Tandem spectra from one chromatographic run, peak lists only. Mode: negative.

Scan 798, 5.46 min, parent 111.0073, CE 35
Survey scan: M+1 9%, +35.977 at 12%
peak_mz: 55.9141 68.9942 69.0329 85.0284 94.9799
relative abundance: 0.093 1.000 0.105 0.128 0.084

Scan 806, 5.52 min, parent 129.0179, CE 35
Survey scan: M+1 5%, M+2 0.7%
peak_mz: 56.9657 74.0232 87.0437 88.0390
relative abundance: 0.228 0.400 1.000 0.371

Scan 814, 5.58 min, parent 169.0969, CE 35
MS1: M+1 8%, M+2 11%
peak_mz: 58.9902 71.0125 75.9444 125.0958 160.8078 169.0970
relative abundance: 0.024 0.055 0.027 0.064 0.028 1.000

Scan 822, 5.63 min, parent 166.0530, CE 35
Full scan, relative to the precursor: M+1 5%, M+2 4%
peak_mz: 79.9559 80.9637 166.0530
relative abundance: 0.349 0.031 1.000

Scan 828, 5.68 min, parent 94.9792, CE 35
peak_mz: 76.9686 94.9792
relative abundance: 1.000 0.621

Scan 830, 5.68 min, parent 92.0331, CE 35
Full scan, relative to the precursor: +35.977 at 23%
peak_mz: 68.9465 74.0225 75.9889 92.0330
relative abundance: 0.019 0.035 0.037 1.000

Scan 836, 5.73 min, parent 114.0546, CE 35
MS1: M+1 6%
peak_mz: 66.0335 114.0546
relative abundance: 0.020 1.000

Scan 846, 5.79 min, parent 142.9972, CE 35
peak_mz: 59.0124 61.9519 71.0125 74.0233 83.0487 84.0437 87.0074 88.0388 101.0595 101.0704 103.0498 115.0023 118.0395 127.0020
relative abundance: 0.134 0.147 0.878 0.427 0.525 0.177 0.340 0.438 0.460 1.000 0.356 0.614 0.420 0.201

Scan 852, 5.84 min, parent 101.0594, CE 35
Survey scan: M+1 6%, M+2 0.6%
peak_mz: 51.8483 58.2278 59.0124 61.0034 64.4418 72.3512 73.0282 78.3143
relative abundance: 0.435 0.562 0.589 0.430 0.406 0.462 1.000 0.498

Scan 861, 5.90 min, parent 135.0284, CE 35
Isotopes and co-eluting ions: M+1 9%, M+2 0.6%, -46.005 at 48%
peak_mz: 59.0124 71.0124 72.9917 75.0073 89.0230 117.0179 135.0284
relative abundance: 0.028 0.030 0.170 1.000 0.043 0.096 0.757

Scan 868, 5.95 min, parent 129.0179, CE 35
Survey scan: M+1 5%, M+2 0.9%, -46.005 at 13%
peak_mz: 57.0332 58.9925 67.0175 68.9943 71.0124 83.0127 83.0492 85.0280 96.0726 99.0071 111.0074 111.0439 121.9021 129.0178
relative abundance: 0.307 0.650 1.000 0.472 0.123 0.035 0.051 0.456 0.026 0.072 0.037 0.039 0.031 0.201

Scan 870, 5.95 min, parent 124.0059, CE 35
peak_mz: 51.0352 79.9559 124.0060
relative abundance: 0.071 0.375 1.000

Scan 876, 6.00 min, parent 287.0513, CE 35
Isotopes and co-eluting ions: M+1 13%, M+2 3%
peak_mz: 111.0185
relative abundance: 1.000

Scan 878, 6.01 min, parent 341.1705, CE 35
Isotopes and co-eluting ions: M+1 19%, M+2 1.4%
peak_mz: 72.0077 93.0333 119.0489 146.0809 163.0388 180.0653
relative abundance: 0.021 0.023 0.027 0.021 0.112 1.000

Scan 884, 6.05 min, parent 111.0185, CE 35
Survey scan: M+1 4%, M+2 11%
peak_mz: 55.0175 83.0124 111.0186
relative abundance: 0.015 0.205 1.000

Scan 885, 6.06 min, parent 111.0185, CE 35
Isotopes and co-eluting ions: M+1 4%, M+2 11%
peak_mz: 64.0039 68.9943 69.0330 84.0203 85.0281 94.9795
relative abundance: 0.076 1.000 0.093 0.101 0.557 0.111

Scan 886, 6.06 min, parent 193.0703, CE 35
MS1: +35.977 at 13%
peak_mz: 67.9225 71.0124 75.0012 75.0073 88.9198 89.0228 141.1749
relative abundance: 0.452 0.647 0.468 1.000 0.392 0.609 0.521

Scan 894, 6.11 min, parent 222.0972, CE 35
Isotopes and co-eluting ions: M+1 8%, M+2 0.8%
peak_mz: 57.0331 59.0126 59.9839 60.9917 71.0125 73.0281 83.0124 87.0073 101.0230 130.0495
relative abundance: 0.081 0.086 0.075 1.000 0.140 0.352 0.044 0.072 0.398 0.098

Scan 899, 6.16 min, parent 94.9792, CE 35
peak_mz: 76.9686 94.9792
relative abundance: 1.000 0.543

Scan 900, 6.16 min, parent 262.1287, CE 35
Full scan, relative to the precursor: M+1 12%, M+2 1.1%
peak_mz: 57.0332 59.0125 71.0124 73.0281 83.0125 101.0230 146.0809
relative abundance: 0.047 0.072 0.180 0.121 0.047 1.000 0.110

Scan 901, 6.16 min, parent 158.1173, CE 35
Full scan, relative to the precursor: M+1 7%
peak_mz: 99.0438 128.0704 158.1173
relative abundance: 0.007 0.008 1.000

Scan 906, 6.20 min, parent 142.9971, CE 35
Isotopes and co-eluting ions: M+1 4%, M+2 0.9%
peak_mz: 54.9839 56.9943 63.0586 65.9415 67.0288 71.0124 71.0487 72.9915 73.0394 83.0124 83.0487 87.0072 88.0390 99.0069 101.0595 101.0705 115.0018 118.0395 127.0025
relative abundance: 0.046 0.078 0.048 0.049 0.111 0.578 0.058 0.059 0.136 0.063 0.163 0.116 1.000 0.065 0.201 0.274 0.283 0.158 0.054

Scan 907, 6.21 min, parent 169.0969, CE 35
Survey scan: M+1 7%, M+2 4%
peak_mz: 64.8824 68.0127 71.0125 82.0285 124.0135 125.0958 126.0180 140.0704 169.0970
relative abundance: 0.009 0.012 0.057 0.020 0.015 0.024 0.024 0.024 1.000

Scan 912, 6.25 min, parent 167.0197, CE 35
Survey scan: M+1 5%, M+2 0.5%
peak_mz: 69.0080 96.0189 97.0028 124.0139 167.0198
relative abundance: 0.024 0.080 0.019 0.647 1.000

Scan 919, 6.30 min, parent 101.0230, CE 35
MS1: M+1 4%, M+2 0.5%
peak_mz: 51.8050 51.8077 51.9113 59.0125 71.6261 74.3025 75.6927
relative abundance: 0.262 0.249 0.221 1.000 0.246 0.288 0.244

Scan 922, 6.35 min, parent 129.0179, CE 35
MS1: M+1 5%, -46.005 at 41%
peak_mz: 57.0332 58.9925 64.8971 67.0175 68.9943 71.0125 73.0281 83.0126 85.0280 99.0074 99.9440 129.0178
relative abundance: 0.352 0.918 0.048 1.000 0.726 0.171 0.047 0.073 0.294 0.092 0.043 0.195

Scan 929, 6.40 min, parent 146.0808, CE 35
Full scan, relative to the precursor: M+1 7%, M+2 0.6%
peak_mz: 59.0125 146.0808
relative abundance: 1.000 0.271

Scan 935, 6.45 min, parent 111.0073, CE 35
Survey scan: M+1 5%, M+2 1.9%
peak_mz: 68.9942 69.0331 72.9917 85.0280
relative abundance: 1.000 0.106 0.117 0.076

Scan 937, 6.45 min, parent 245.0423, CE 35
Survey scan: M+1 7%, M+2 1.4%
peak_mz: 78.9576 96.9682 152.9944 171.0051 245.0425
relative abundance: 0.368 0.030 1.000 0.503 0.539

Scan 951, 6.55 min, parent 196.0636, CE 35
peak_mz: 79.9558 80.0496 80.9638 103.0052 150.0229 152.0373 160.8410 170.9707 196.0637
relative abundance: 0.184 0.009 0.029 0.015 0.018 0.081 0.106 0.012 1.000

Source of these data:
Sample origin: Mus musculus
Acquired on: Thermo Q Exactive Orbitrap
Study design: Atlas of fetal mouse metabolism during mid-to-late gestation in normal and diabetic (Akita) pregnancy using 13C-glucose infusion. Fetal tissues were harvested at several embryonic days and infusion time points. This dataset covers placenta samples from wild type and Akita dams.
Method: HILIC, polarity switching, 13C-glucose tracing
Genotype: wild type
Material: placenta
Sample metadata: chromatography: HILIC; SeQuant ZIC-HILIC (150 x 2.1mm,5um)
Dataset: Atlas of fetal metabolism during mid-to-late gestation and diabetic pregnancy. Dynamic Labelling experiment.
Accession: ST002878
